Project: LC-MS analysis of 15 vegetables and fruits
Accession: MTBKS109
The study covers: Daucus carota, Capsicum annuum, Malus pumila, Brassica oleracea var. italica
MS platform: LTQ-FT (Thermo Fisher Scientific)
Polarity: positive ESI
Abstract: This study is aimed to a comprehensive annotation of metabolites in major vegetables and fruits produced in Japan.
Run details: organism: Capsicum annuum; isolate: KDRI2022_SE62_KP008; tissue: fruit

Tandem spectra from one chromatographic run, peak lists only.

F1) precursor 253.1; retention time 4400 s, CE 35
152.9:100 151.9:91 150.9:43 240.1:28 227.0:18 130.1:14 130.9:13 239.0:10 129.2:9 179.1:8

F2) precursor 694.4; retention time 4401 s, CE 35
353.2:100 497.3:22 515.1:22 676.0:20 659.2:19 335.2:19 568.7:18 577.3:18 261.2:14 676.9:13

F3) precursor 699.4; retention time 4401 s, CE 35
537.3:100 538.5:16 347.2:3

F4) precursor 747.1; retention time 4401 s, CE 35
728.9:100 729.7:60 693.0:48 737.6:47 499.4:47 533.3:46 658.2:43 657.4:42 282.5:39 620.4:37

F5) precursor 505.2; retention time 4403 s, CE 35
487.2:100 287.2:97 460.5:58 486.6:56 325.1:53 253.1:47 477.3:44 329.4:43 288.5:31 251.3:29

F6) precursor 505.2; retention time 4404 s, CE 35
254.1:100 253.1:94 487.4:52 325.4:39 469.1:22 488.5:21 473.8:15 461.3:14 336.5:11 496.4:10

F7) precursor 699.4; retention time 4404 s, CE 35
537.4:100 538.4:19 347.1:2

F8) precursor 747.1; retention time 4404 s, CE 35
620.5:100 710.6:36 659.5:34 700.5:29 609.0:27 728.2:24 729.6:24 548.4:24 559.9:20 702.7:17

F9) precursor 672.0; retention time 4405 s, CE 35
653.3:100 341.1:38 567.0:37 611.2:27 625.5:25 309.5:24 568.5:21 253.2:20 423.2:19 419.5:18

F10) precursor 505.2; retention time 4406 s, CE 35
253.1:100 254.1:53 487.4:30 488.4:19 326.3:15 454.6:12 313.0:10 380.1:10 251.1:9 469.4:7

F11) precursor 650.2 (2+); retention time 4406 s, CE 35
524.0:100 398.0:9

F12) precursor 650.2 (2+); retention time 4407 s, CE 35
524.1:100 398.0:4

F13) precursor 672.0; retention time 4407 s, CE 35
653.0:100 578.5:86 653.8:60 419.4:58 567.4:50 623.2:34 545.1:34 551.4:33 462.6:30 539.2:29

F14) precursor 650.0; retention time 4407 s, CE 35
524.1:100 398.0:32 603.9:5 631.5:3 352.0:2

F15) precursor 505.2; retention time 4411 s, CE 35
253.1:100 254.1:92 487.6:9 488.4:7 471.2:6 225.0:5 313.3:4 432.4:3 285.3:3 256.8:3

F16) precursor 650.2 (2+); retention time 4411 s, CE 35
524.1:100 398.0:4 524.7:3

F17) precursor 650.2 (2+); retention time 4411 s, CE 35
524.0:100 398.0:9

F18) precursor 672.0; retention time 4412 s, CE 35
419.2:100 654.2:57 567.3:57 541.4:39 597.0:34 655.7:28 513.4:27 349.3:26 533.7:24 393.3:23

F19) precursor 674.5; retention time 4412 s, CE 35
548.0:100 657.1:33 532.3:27 655.8:23 420.6:21 593.3:21 633.0:19 548.9:15 570.3:13 616.3:11

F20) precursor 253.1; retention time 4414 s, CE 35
151.0:100 152.0:79 129.0:20 198.0:15 239.1:15 226.1:10 178.8:5 240.1:4 180.1:4 168.1:3

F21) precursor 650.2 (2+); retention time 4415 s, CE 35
524.0:100 398.1:8

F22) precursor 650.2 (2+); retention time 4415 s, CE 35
524.1:100 398.0:4

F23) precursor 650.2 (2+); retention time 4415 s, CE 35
524.4:100

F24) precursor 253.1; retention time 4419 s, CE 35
150.9:100 151.9:100 253.1:23 239.1:19 226.0:15 129.9:15 129.0:12 152.8:8 236.1:6 167.5:6

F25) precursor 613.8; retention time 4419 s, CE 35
596.1:100 486.9:94 595.1:67 253.0:65 361.9:62 343.1:42 568.3:38 361.0:35 524.8:34 599.4:32

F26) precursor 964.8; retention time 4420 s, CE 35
946.1:100 548.1:32 699.3:25 702.5:22 712.6:17 383.3:16 349.1:15 640.3:13 672.9:12 521.9:9

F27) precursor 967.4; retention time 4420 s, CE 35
949.2:100 479.2:51 461.9:43 732.4:39 803.4:38 847.4:32 890.5:27 480.9:24 767.9:22 863.0:22

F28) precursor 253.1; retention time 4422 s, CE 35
150.9:100 151.9:86 239.0:20 253.3:14 198.2:12 129.0:10 226.2:10 236.0:6 180.3:6 153.0:5

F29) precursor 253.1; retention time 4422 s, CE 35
152.9:100 151.9:94 151.0:55 240.0:46 130.0:11 129.0:10 237.1:9 227.0:9 130.9:7 185.0:7

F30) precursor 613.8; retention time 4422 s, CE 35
595.4:100 362.1:45 446.4:44 596.0:44 567.1:42 441.3:40 586.0:34 423.2:32 360.8:30 373.3:27

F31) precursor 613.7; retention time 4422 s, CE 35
595.2:100 253.0:31 595.9:30 487.7:30 486.8:25 455.3:22 567.2:21 342.4:17 590.4:16 361.6:16

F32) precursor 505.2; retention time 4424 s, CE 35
253.2:100 487.4:41 486.7:30 431.1:27 357.2:25 459.4:24 398.4:19 299.1:19 488.7:18 385.2:18

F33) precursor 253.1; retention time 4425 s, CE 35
152.9:100 151.9:96 240.1:32 150.9:29 130.0:12 153.9:9 168.9:7 199.1:7 128.8:7 237.0:6

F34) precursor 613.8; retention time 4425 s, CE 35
595.3:100 567.3:73 569.1:49 343.8:47 553.8:46 439.5:46 596.1:44 361.0:34 371.2:30 435.1:29

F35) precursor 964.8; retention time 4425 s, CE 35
946.4:100 460.2:67 602.3:64 818.8:48 691.3:42 885.8:35 458.8:34 731.8:33 891.2:31 732.6:29

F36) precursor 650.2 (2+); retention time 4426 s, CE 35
524.5:100

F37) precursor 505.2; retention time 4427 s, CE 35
253.1:100 487.6:84 486.6:66 459.5:39 357.2:36 417.1:21 488.5:20 324.2:19 310.4:19 215.0:17

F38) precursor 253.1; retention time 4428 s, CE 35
152.9:100 152.0:75 240.1:35 150.9:30 237.0:15 128.8:13 131.0:13 199.1:9 129.9:8 154.0:8

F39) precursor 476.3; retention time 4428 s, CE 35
335.2:100 458.2:4

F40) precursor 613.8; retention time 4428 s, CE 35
595.2:100 539.1:50 367.2:50 581.4:46 413.3:43 361.1:42 596.2:40 586.1:39 578.4:37 509.2:37

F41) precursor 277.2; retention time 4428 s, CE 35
235.1:100

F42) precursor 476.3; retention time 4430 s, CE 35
335.2:100 458.2:3

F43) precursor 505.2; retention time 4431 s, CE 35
487.4:100 253.0:87 312.9:75 473.1:58 309.3:54 417.0:49 345.4:42 415.1:39 486.3:39 407.2:39

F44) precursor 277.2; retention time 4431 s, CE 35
235.1:100

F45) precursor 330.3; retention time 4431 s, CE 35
312.3:100 286.3:7 105.9:6 101.9:4 313.3:3

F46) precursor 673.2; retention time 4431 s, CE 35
654.4:100 655.2:58 612.6:55 267.5:48 465.2:46 363.0:41 635.1:38 321.2:32 599.1:32 525.4:31

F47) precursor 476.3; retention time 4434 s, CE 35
335.3:100 458.2:5

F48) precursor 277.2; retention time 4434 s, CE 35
235.1:100

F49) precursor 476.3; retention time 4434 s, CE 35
336.2:100 335.4:23 459.2:5

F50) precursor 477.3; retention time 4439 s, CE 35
336.3:100 335.4:26 459.3:5

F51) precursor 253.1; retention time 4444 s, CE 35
151.9:100 150.9:93 239.1:29 226.0:26 253.1:14 129.0:11 186.1:9 153.0:7 180.0:7 129.9:7

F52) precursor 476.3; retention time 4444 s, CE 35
336.3:100 335.4:23 459.2:8

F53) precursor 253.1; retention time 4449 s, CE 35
150.9:100 152.0:93 253.1:32 226.0:18 239.1:17 129.0:11 210.1:10 236.1:10 198.1:10 129.9:9

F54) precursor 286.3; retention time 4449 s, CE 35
268.3:100

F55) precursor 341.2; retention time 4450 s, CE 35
325.2:100 307.2:4

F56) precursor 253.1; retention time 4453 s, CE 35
151.0:100 151.9:87 239.1:25 252.9:20 226.2:18 236.1:13 129.0:11 198.2:9 129.9:8 180.1:8

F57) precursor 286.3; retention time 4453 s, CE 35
268.3:100

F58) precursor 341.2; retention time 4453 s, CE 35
325.2:100 307.3:4

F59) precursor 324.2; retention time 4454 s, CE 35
268.1:100 212.0:3

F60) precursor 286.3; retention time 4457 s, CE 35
268.3:100

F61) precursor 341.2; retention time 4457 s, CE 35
325.2:100 307.3:5

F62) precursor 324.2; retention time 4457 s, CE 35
268.1:100 212.0:5

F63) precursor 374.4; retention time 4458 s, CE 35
312.3:100 356.3:10 313.3:3

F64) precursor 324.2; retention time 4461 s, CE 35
268.1:100 212.1:3

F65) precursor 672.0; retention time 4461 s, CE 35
653.4:100 541.3:25 626.2:24 467.5:20 654.4:18 608.9:18 353.3:16 455.3:12 437.2:9 511.0:8

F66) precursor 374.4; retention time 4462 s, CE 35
312.3:100 356.4:16 313.4:4

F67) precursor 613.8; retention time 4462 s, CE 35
595.3:100 569.0:51 596.4:36 578.0:31 577.4:26 455.3:25 553.4:23 253.2:21 443.3:20 383.3:20

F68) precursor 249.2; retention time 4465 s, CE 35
173.1:100 114.9:43 231.1:31 116.9:14 172.4:7 100.9:7 175.0:7 187.1:6 193.1:6 203.3:6

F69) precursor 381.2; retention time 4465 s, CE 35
363.2:100 346.3:68 364.3:39 328.3:22 329.3:14 347.2:9 311.3:7 345.3:4 293.0:3 308.3:3

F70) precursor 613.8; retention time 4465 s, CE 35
595.2:100 596.2:60 569.8:43 532.5:41 441.3:31 568.6:28 509.4:21 369.3:19 539.9:19 415.6:19

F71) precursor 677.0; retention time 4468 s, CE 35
658.7:100 555.3:35 665.2:30 626.8:18 640.2:17 367.3:16 344.4:16 323.4:16 533.2:15 342.3:14

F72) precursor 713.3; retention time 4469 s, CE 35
695.0:100 670.4:40 677.3:34 695.7:28 429.4:21 303.3:21 331.2:19 669.4:18 577.3:16 447.2:16

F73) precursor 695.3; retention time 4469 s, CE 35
676.9:100 659.2:84 445.4:57 515.2:51 533.2:35 447.3:32 285.3:29 311.3:27 273.2:25 641.4:25

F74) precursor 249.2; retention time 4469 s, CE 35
172.9:100 114.8:33 231.0:27 117.0:9 193.1:8 174.9:7 137.1:5 221.0:5 101.0:5 191.1:4

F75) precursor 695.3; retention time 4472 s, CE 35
677.3:100 659.2:46 641.1:31 447.2:25 650.9:20 623.0:19 445.3:15 283.3:13 307.2:12 685.8:12

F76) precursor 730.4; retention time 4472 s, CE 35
659.3:100 677.2:78 695.2:63 447.2:59 411.2:46 641.2:31 712.6:28 515.1:24 533.1:22 257.2:21

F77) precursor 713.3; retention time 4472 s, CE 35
695.4:100 447.1:43 694.7:42 677.5:32 659.3:29 573.5:20 562.1:19 435.3:16 639.3:14 665.1:12

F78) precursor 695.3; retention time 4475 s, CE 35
677.4:100 659.0:88 676.5:68 533.2:59 641.3:34 447.1:32 515.3:29 267.1:28 399.4:27 663.5:27

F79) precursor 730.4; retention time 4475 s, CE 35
447.4:100 695.2:86 659.3:75 677.2:64 641.1:63 515.3:39 285.0:24 711.7:21 712.9:19 533.3:17

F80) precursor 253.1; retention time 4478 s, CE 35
150.9:100 151.9:88 236.2:41 226.2:26 239.0:25 253.1:25 130.0:14 198.1:13 206.0:12 240.2:12

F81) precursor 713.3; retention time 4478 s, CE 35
695.3:100 447.2:54 659.4:15 519.6:11 713.7:10 658.8:10 281.3:9 637.5:8 669.6:8 639.5:8

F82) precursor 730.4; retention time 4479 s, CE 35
695.2:100 677.3:93 659.3:90 447.3:89 712.1:75 515.1:59 533.2:55 641.1:52 411.3:42 429.4:39

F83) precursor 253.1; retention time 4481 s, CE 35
150.9:100 152.0:99 236.2:45 252.9:34 226.2:19 239.1:18 129.8:14 206.1:12 176.1:10 152.9:9

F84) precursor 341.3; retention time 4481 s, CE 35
325.2:100 307.3:3

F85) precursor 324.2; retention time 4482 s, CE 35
268.1:100 212.0:3

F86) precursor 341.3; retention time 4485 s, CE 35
325.2:100 307.2:4

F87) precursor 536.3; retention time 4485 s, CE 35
518.4:100 184.0:21 519.5:3 281.0:2

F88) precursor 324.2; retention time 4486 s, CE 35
268.1:100 212.0:2

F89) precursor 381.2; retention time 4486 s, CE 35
363.2:100 364.2:14 328.3:9 308.4:8 346.2:8 345.1:4 329.4:3 335.1:3 317.2:3 337.4:2

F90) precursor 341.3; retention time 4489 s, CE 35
325.2:100 307.3:3

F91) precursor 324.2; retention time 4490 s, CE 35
268.1:100 212.0:4

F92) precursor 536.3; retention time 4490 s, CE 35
518.3:100 184.0:23 519.0:5 258.2:4 387.8:2

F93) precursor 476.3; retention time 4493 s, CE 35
458.3:100 335.3:85 459.2:9 415.2:8 329.2:5 432.5:5 261.3:4 440.5:3 414.2:3 375.2:2

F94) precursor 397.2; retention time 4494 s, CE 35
379.1:100 361.2:10 380.1:6 257.2:5 303.2:5 285.3:4 209.1:4 271.2:3 306.7:3 315.4:3

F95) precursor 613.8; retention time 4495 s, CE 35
595.2:100 539.3:58 581.3:39 569.4:34 307.3:28 281.0:28 567.2:27 465.4:25 565.2:24 369.4:23

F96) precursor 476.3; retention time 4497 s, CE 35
458.2:100 335.3:79 415.4:12 459.3:5 261.1:5 243.3:3

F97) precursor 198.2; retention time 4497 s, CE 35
82.8:100 96.9:93 80.9:57 107.0:52 121.0:49 93.0:47 94.9:47 99.9:41 68.9:40 111.0:34

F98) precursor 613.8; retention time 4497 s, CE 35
595.2:100 569.3:79 604.8:54 581.2:37 425.1:31 398.0:29 357.2:27 415.1:26 251.1:25 483.1:25

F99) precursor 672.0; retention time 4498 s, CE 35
653.2:100 639.5:86 567.3:61 585.5:48 654.2:43 469.3:30 411.3:30 620.8:29 658.1:29 271.2:28

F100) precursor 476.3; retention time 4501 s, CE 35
458.2:100 335.3:79 415.2:8 261.1:7 243.2:3 459.1:2
